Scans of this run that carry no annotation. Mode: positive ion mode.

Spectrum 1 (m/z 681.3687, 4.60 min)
[
MZ 223.0510 INT 34
MZ 271.2055 INT 39
MZ 279.1147 INT 47
MZ 335.1770 INT 65
MZ 453.1226 INT 81
MZ 509.1843 INT 292
MZ 565.2473 INT 252
MZ 621.3087 INT 999
MZ 622.3136 INT 39
MZ 681.3730 INT 226
]

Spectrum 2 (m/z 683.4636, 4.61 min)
[
MZ 455.1299 INT 39
MZ 509.1887 INT 36
MZ 510.1887 INT 114
MZ 511.1900 INT 173
MZ 566.2535 INT 62
MZ 567.2520 INT 182
MZ 621.3132 INT 37
MZ 622.3131 INT 179
MZ 623.3165 INT 999
MZ 624.4371 INT 57
]

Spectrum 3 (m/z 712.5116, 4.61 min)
[
MZ 88.1144 INT 297
MZ 89.1169 INT 112
MZ 92.0676 INT 46
MZ 621.3077 INT 681
MZ 622.3311 INT 98
MZ 643.2909 INT 99
MZ 644.3104 INT 107
MZ 668.3110 INT 62
MZ 694.3627 INT 720
MZ 712.5193 INT 999
]

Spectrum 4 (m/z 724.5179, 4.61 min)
[
MZ 102.1283 INT 550
MZ 103.1316 INT 164
MZ 104.0714 INT 30
MZ 184.0741 INT 187
MZ 621.3127 INT 75
MZ 622.3148 INT 124
MZ 623.3167 INT 382
MZ 627.1736 INT 30
MZ 667.2033 INT 61
MZ 683.2336 INT 999
]

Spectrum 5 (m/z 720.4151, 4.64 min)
[
MZ 83.0868 INT 11
MZ 100.1130 INT 146
MZ 509.1852 INT 9
MZ 565.2452 INT 7
MZ 621.3077 INT 127
MZ 718.1216 INT 10
MZ 720.4117 INT 999
]

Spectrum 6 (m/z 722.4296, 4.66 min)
[
MZ 100.1129 INT 20
MZ 101.1101 INT 17
MZ 102.1286 INT 463
MZ 433.1524 INT 15
MZ 453.1214 INT 15
MZ 509.1846 INT 60
MZ 565.2448 INT 51
MZ 621.3084 INT 814
MZ 720.1205 INT 15
MZ 722.4237 INT 999
]

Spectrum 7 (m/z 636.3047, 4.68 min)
[
MZ 219.1781 INT 72
MZ 421.0919 INT 80
MZ 453.1176 INT 83
MZ 565.2428 INT 77
MZ 565.2634 INT 116
MZ 565.2802 INT 116
MZ 619.2677 INT 161
MZ 619.3029 INT 275
MZ 621.3017 INT 999
MZ 636.3018 INT 487
]

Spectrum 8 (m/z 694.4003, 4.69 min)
[
MZ 74.0987 INT 115
MZ 184.0728 INT 12
MZ 509.1846 INT 12
MZ 565.2463 INT 10
MZ 579.5318 INT 112
MZ 621.3096 INT 73
MZ 694.3974 INT 999
]

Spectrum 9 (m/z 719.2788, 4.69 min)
[
MZ 99.0923 INT 14
MZ 184.0731 INT 223
MZ 325.0874 INT 6
MZ 367.0998 INT 11
MZ 463.3291 INT 8
MZ 603.1868 INT 7
MZ 659.2579 INT 17
MZ 701.5576 INT 18
MZ 719.2766 INT 999
]

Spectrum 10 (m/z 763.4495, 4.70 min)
[
MZ 142.1347 INT 22
MZ 143.1176 INT 444
MZ 143.1541 INT 999
MZ 184.0740 INT 25
MZ 621.3073 INT 71
MZ 643.2807 INT 19
MZ 643.2990 INT 24
MZ 703.3019 INT 326
MZ 721.3003 INT 31
MZ 722.2492 INT 34
]

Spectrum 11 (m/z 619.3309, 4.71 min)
[
MZ 184.0758 INT 214
MZ 297.1277 INT 190
MZ 337.1548 INT 173
MZ 501.3150 INT 282
MZ 502.3062 INT 212
MZ 507.1728 INT 284
MZ 517.4279 INT 215
MZ 559.1931 INT 372
MZ 561.4130 INT 224
MZ 619.3250 INT 999
]

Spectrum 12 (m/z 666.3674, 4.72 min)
[
MZ 223.0515 INT 16
MZ 271.2050 INT 17
MZ 279.1146 INT 21
MZ 335.1767 INT 28
MZ 433.1533 INT 29
MZ 453.1230 INT 31
MZ 509.1846 INT 131
MZ 565.2462 INT 105
MZ 621.3080 INT 999
MZ 666.3654 INT 682
]

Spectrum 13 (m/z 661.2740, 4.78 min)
[
MZ 184.0735 INT 149
MZ 441.2719 INT 9
MZ 599.1797 INT 8
MZ 601.2187 INT 12
MZ 601.4487 INT 69
MZ 616.1754 INT 17
MZ 643.2864 INT 9
MZ 644.5244 INT 9
MZ 652.7536 INT 7
MZ 661.2675 INT 999
]

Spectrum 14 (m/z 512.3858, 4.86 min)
[
MZ 133.0853 INT 183
MZ 177.1124 INT 101
MZ 327.2022 INT 940
MZ 375.3266 INT 158
MZ 381.3399 INT 122
MZ 391.3611 INT 200
MZ 407.3503 INT 372
MZ 419.3507 INT 999
MZ 435.3501 INT 468
MZ 495.3742 INT 905
]

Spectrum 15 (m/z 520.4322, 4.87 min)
[
MZ 88.1134 INT 300
MZ 100.1124 INT 59
MZ 101.1104 INT 20
MZ 102.1291 INT 447
MZ 177.1099 INT 26
MZ 184.0735 INT 21
MZ 419.2388 INT 31
MZ 503.2854 INT 23
MZ 503.3084 INT 112
MZ 520.4349 INT 999
]

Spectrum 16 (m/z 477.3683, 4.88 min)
[
MZ 59.0627 INT 999
MZ 271.2038 INT 101
MZ 279.1094 INT 92
MZ 305.0415 INT 90
MZ 335.1763 INT 185
MZ 371.2900 INT 89
MZ 403.3665 INT 127
MZ 417.1492 INT 246
MZ 417.1721 INT 201
MZ 445.3724 INT 421
]

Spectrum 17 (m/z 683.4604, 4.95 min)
[
MZ 59.0622 INT 37
MZ 511.1898 INT 14
MZ 567.2770 INT 13
MZ 610.2617 INT 17
MZ 622.3033 INT 14
MZ 623.2969 INT 18
MZ 623.3218 INT 104
MZ 623.4565 INT 28
MZ 666.5264 INT 14
MZ 683.4617 INT 999
]

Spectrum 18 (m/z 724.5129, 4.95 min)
[
MZ 100.1142 INT 28
MZ 102.1295 INT 61
MZ 103.0852 INT 11
MZ 103.1326 INT 24
MZ 119.0865 INT 9
MZ 625.4198 INT 78
MZ 667.2037 INT 26
MZ 683.2284 INT 314
MZ 707.4610 INT 17
MZ 724.5161 INT 999
]

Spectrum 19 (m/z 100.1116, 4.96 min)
[
MZ 53.0418 INT 30
MZ 53.0505 INT 13
MZ 54.8916 INT 14
MZ 55.0576 INT 999
MZ 58.0700 INT 11
MZ 83.0877 INT 838
MZ 100.1146 INT 957
]

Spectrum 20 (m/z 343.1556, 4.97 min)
[
MZ 59.0593 INT 152
MZ 88.1136 INT 999
MZ 100.1136 INT 263
MZ 156.0667 INT 219
MZ 163.0782 INT 448
MZ 177.0210 INT 233
MZ 256.1636 INT 972
MZ 283.0039 INT 221
MZ 284.1649 INT 517
MZ 326.1647 INT 356
]

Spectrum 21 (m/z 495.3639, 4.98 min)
[
MZ 59.0629 INT 46
MZ 281.2034 INT 62
MZ 381.3429 INT 43
MZ 391.3471 INT 53
MZ 391.3720 INT 77
MZ 413.2666 INT 999
MZ 419.3429 INT 70
MZ 419.3610 INT 88
MZ 435.3466 INT 61
MZ 495.3640 INT 364
]

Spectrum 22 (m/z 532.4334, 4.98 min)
[
MZ 100.1123 INT 363
MZ 375.2094 INT 25
MZ 403.2203 INT 20
MZ 413.2564 INT 23
MZ 433.3388 INT 26
MZ 515.3534 INT 46
MZ 515.3719 INT 26
MZ 515.4075 INT 35
MZ 515.4280 INT 23
MZ 532.4366 INT 999
]

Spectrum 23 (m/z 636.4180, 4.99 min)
[
MZ 88.1131 INT 98
MZ 225.0323 INT 36
MZ 257.1882 INT 41
MZ 281.0919 INT 45
MZ 445.3802 INT 26
MZ 507.1597 INT 28
MZ 563.2314 INT 192
MZ 576.3124 INT 35
MZ 619.2949 INT 999
MZ 636.4188 INT 747
]

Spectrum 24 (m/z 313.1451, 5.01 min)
[
MZ 91.0551 INT 722
MZ 121.0279 INT 50
MZ 149.0227 INT 999
MZ 205.0862 INT 299
MZ 212.1385 INT 28
MZ 239.0763 INT 75
MZ 240.1512 INT 40
MZ 296.1563 INT 45
MZ 296.1958 INT 101
MZ 313.1462 INT 588
]

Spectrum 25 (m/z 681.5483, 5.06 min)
[
MZ 468.4728 INT 12
MZ 474.4616 INT 14
MZ 492.4733 INT 18
MZ 498.4868 INT 114
MZ 509.1824 INT 24
MZ 565.2416 INT 10
MZ 621.3046 INT 120
MZ 622.4747 INT 298
MZ 639.3205 INT 26
MZ 681.5494 INT 999
]

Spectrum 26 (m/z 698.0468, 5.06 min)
[
MZ 146.9811 INT 40
MZ 474.4683 INT 22
MZ 475.4643 INT 21
MZ 514.4584 INT 684
MZ 515.4626 INT 563
MZ 638.1639 INT 22
MZ 638.4486 INT 965
MZ 639.4527 INT 999
]

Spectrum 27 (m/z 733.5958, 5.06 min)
[
MZ 184.0725 INT 277
MZ 657.5291 INT 11
MZ 675.5421 INT 999
MZ 733.5933 INT 172
]

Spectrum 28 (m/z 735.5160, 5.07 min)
[
MZ 184.0718 INT 209
MZ 185.0763 INT 65
MZ 186.0739 INT 23
MZ 617.1851 INT 27
MZ 638.4468 INT 52
MZ 676.5466 INT 128
MZ 677.5433 INT 999
MZ 697.5232 INT 126
MZ 705.5100 INT 75
MZ 735.5211 INT 288
]

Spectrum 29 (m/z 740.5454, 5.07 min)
[
MZ 88.1142 INT 286
MZ 184.0710 INT 165
MZ 350.3500 INT 149
MZ 514.4545 INT 233
MZ 617.4061 INT 134
MZ 638.4484 INT 411
MZ 639.4474 INT 304
MZ 697.5231 INT 999
MZ 698.5175 INT 941
MZ 722.5057 INT 238
]

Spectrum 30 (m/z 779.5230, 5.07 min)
[
MZ 184.0731 INT 24
MZ 391.2833 INT 26
MZ 514.4623 INT 110
MZ 616.3935 INT 15
MZ 617.1804 INT 15
MZ 638.4487 INT 231
MZ 681.5453 INT 20
MZ 697.5231 INT 869
MZ 748.4977 INT 60
MZ 779.5282 INT 999
]

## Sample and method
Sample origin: Homo sapiens
Study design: Plasma untargeted metabolomics and lipidomics of scleroderma patients at low or high risk of pulmonary arterial hypertension (PAH) compared with healthy controls. High-risk patients underwent catheterization and were classed as normal, borderline or PAH. Blood was drawn at rest and at peak exercise.
Material: plasma
Treatment: rest
Method: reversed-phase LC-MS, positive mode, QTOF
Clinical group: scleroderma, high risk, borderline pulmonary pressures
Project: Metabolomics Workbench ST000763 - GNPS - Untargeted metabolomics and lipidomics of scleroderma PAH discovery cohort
